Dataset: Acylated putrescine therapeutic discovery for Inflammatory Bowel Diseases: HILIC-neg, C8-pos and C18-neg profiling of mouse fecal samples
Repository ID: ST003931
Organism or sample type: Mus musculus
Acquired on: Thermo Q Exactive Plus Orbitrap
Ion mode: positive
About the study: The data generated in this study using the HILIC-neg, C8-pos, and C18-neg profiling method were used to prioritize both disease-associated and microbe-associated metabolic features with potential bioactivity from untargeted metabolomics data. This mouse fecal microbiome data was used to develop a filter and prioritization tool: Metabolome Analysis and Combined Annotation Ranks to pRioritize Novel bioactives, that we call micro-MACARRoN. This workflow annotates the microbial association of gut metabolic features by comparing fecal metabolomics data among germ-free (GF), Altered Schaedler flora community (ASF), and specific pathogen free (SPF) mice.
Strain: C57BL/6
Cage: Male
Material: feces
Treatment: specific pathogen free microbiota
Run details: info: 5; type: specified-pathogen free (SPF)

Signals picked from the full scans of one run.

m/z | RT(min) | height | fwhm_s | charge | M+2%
464.410 | 6.17 | 7.2e5 | 5 | 1 | -
644.792 | 6.17 | 2.8e5 | 6 | - | -
682.447 | 6.17 | 2.2e5 | 4 | 1 | -
445.368 | 6.18 | 3.0e5 | 6 | - | -
446.375 | 6.18 | 6.1e5 | 5 | - | -
486.343 | 6.18 | 2.7e5 | 5 | - | -
484.472 | 6.18 | 2.4e5 | 5 | 1 | -
635.438 | 6.18 | 2.1e5 | 5 | 3 | -
296.219 | 6.19 | 7.2e5 | 18 | - | -
324.326 | 6.19 | 4.0e5 | 4 | 1 | -
441.336 | 6.20 | 5.3e5 | 4 | - | -
629.783 | 6.20 | 3.1e5 | 6 | - | -
395.313 | 6.20 | 1.1e6 | 4 | 1 | 3
472.378 | 6.20 | 4.0e5 | 4 | 1 | -
373.331 | 6.21 | 4.0e5 | 4 | 1 | -
644.458 | 6.22 | 2.6e5 | 6 | - | -
415.357 | 6.22 | 1.2e6 | 5 | 1 | -
437.339 | 6.22 | 6.8e5 | 4 | - | -
630.117 | 6.22 | 3.5e5 | 7 | - | -
449.154 | 6.22 | 3.3e5 | 17 | 1 | -
288.922 | 6.23 | 2.8e5 | 19 | - | -
252.045 | 6.23 | 2.1e5 | 17 | - | -
425.305 | 6.23 | 3.4e5 | 5 | 1 | -
615.107 | 6.23 | 3.5e5 | 8 | 3 | -
585.756 | 6.25 | 2.8e5 | 7 | - | -
600.431 | 6.26 | 3.9e5 | 8 | 3 | -
487.375 | 6.26 | 2.2e5 | 6 | - | -
238.067 | 6.27 | 3.5e5 | 28 | 1 | -
586.090 | 6.27 | 2.7e5 | 7 | - | -
571.080 | 6.27 | 2.6e5 | 7 | - | -
237.075 | 6.28 | 8.1e5 | 28 | - | -
447.383 | 6.28 | 5.6e5 | 7 | - | -
434.399 | 6.28 | 4.3e5 | 4 | 1 | -
417.372 | 6.28 | 1.3e6 | 4 | 1 | -
399.362 | 6.28 | 5.3e5 | 4 | 1 | -
278.245 | 6.28 | 4.4e5 | 14 | - | -
571.416 | 6.28 | 2.2e5 | 6 | - | -
556.405 | 6.28 | 2.2e5 | 7 | 3 | -
439.354 | 6.29 | 1.2e6 | 3 | 1 | -
306.276 | 6.29 | 9.9e5 | 19 | 1 | -
